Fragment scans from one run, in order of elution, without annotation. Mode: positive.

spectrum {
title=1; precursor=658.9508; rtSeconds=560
657.2232(30)
656.7378(40)
656.2289(65)
655.7266(100)
401.0661(30)
309.1516(56)
272.0837(25)
233.0763(25)
231.1004(32)
173.0815(60)
}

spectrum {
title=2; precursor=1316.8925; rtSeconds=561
1315.0280(73)
1313.9840(94)
1313.9286(48)
1312.9863(100)
1311.9889(97)
601.4351(53)
297.1354(40)
221.0825(39)
173.1499(44)
139.0770(42)
}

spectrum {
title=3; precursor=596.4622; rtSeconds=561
594.5103(26)
593.5097(45)
412.3613(17)
411.3614(57)
296.1931(20)
295.1884(100)
277.1790(37)
195.1030(19)
151.1084(14)
125.0941(14)
}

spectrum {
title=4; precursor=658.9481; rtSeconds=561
657.0034(45)
656.4973(85)
655.9939(100)
401.2261(33)
309.2770(56)
299.2314(28)
269.2440(31)
233.1716(33)
231.1946(44)
173.1507(69)
}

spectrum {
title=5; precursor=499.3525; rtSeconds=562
497.3402(53)
415.3557(58)
338.1060(100)
337.1099(58)
238.1738(55)
221.1919(58)
176.0132(55)
175.0124(71)
133.0867(58)
110.9756(71)
}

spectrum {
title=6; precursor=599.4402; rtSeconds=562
413.2033(9)
412.1956(32)
411.1942(100)
364.9887(16)
296.0702(8)
295.0710(11)
277.0648(11)
255.1265(9)
195.0226(6)
133.0448(5)
}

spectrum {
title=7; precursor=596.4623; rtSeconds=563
594.2733(49)
593.2729(53)
412.1952(17)
411.1947(100)
325.1446(16)
296.0769(22)
295.0715(62)
277.0645(20)
195.0256(17)
149.0317(17)
}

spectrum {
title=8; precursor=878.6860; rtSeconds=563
706.1364(9)
534.2347(11)
533.2268(11)
364.9897(22)
336.9628(11)
311.1621(10)
310.1534(23)
309.1536(100)
269.1343(12)
204.9990(11)
}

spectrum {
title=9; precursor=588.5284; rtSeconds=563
586.9579(10)
571.0648(22)
298.0375(15)
284.0367(15)
283.0327(100)
281.0176(13)
269.0288(31)
255.0248(82)
241.0195(20)
140.9947(12)
}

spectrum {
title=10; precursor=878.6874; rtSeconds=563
875.4409(11)
875.0073(14)
874.9208(14)
534.0331(18)
365.8451(13)
364.8386(22)
336.8320(16)
310.0324(40)
309.0254(100)
270.0314(13)
}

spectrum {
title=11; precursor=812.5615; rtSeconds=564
810.4680(18)
809.9662(28)
809.4667(71)
808.9641(84)
365.8430(22)
364.8409(100)
283.0337(12)
173.0134(16)
116.9949(6)
115.0172(8)
}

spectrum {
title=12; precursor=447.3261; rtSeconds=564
309.0416(6)
280.9408(6)
234.9968(7)
194.9711(7)
166.8990(14)
149.9040(6)
148.9019(100)
141.0488(7)
132.8837(6)
120.9279(10)
}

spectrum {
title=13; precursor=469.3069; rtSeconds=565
426.8589(62)
421.0116(51)
285.0630(69)
238.9514(51)
174.8712(100)
171.9748(49)
165.9636(56)
134.8935(53)
130.0581(56)
125.0331(51)
}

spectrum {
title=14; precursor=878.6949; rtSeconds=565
874.9953(18)
874.9008(25)
532.9921(13)
365.8469(15)
364.8373(21)
336.8256(18)
311.0388(16)
310.0326(39)
309.0289(100)
183.0734(14)
}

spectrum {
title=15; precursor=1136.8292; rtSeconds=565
336.8353(4)
311.0320(6)
310.0311(33)
309.0288(100)
301.0411(4)
245.9426(4)
193.0390(5)
110.9933(5)
105.9864(4)
95.0065(6)
}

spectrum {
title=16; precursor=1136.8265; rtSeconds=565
1134.3448(4)
1133.9194(4)
598.9724(3)
583.0052(3)
364.8387(3)
311.0334(6)
310.0293(25)
309.0290(100)
121.0029(5)
116.9958(4)
}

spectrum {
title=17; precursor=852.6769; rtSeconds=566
851.0193(8)
850.9410(9)
850.0078(14)
771.0245(8)
406.9133(8)
364.8438(12)
284.0344(22)
283.0326(100)
164.9619(8)
134.9769(8)
}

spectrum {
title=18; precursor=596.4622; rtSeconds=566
594.2748(18)
593.2744(23)
325.1444(11)
297.0825(9)
296.0740(26)
295.0709(100)
277.0666(27)
213.0188(14)
183.0278(67)
165.0229(12)
}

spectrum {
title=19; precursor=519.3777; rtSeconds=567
477.1188(61)
364.9798(51)
356.9960(40)
283.0403(40)
263.0579(100)
237.1288(46)
219.0482(40)
211.0875(40)
199.0565(46)
177.0177(74)
}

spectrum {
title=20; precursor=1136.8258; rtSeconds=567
602.2527(3)
545.1935(3)
353.1588(3)
336.1681(4)
311.1605(4)
310.1585(38)
309.1537(100)
261.0009(3)
121.0529(3)
109.0564(4)
}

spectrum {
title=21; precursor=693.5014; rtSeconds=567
691.2652(38)
690.3412(48)
684.7487(35)
352.9269(38)
297.1587(34)
256.1276(43)
255.1270(100)
175.0594(50)
173.0807(68)
117.0436(53)
}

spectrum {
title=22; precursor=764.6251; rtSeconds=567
762.3700(23)
762.2900(11)
747.3663(12)
365.9792(13)
364.9920(12)
336.9640(15)
307.1323(12)
284.1517(41)
283.1460(100)
214.0630(10)
}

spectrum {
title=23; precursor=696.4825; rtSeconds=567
694.7596(27)
694.2515(95)
693.7485(100)
693.3290(13)
693.2536(94)
380.9460(14)
309.1536(14)
175.0645(13)
173.0827(13)
117.0399(12)
}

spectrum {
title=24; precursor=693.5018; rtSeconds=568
690.3466(30)
690.2815(31)
685.7376(34)
685.2402(55)
283.1476(28)
255.1276(100)
175.0631(34)
173.0807(66)
117.0418(47)
115.0613(31)
}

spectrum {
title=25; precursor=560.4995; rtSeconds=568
544.2795(17)
543.2776(15)
270.1408(19)
269.1360(100)
256.1290(9)
255.1274(44)
241.1113(12)
227.1073(19)
213.1010(9)
193.0449(11)
}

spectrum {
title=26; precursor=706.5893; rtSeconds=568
704.3475(4)
703.3510(5)
366.9903(4)
365.9890(20)
364.9873(100)
309.1469(7)
284.1490(5)
283.1477(19)
255.1272(5)
227.1058(6)
}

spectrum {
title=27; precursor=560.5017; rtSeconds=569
543.0645(18)
283.0352(11)
271.0355(8)
270.0326(28)
269.0293(100)
267.0174(9)
256.0294(11)
255.0246(46)
241.0253(9)
227.0183(25)
}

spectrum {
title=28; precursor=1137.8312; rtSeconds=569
1135.9634(44)
1133.9550(5)
1132.8800(5)
597.2360(6)
312.0302(5)
310.0328(25)
309.0281(100)
224.9286(5)
100.9771(5)
98.9959(5)
}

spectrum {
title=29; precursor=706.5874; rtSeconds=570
704.3378(3)
366.9903(4)
365.9896(20)
364.9877(100)
311.1660(4)
309.1525(3)
284.1502(5)
283.1482(17)
255.1274(8)
227.1064(4)
}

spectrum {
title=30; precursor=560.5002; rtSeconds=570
544.2840(12)
543.2725(20)
283.1482(24)
271.1446(15)
270.1410(24)
269.1379(100)
256.1319(22)
255.1285(96)
227.1078(28)
225.0906(15)
}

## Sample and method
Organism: Homo sapiens
Instrument: maXis
Material: skin swab
Title: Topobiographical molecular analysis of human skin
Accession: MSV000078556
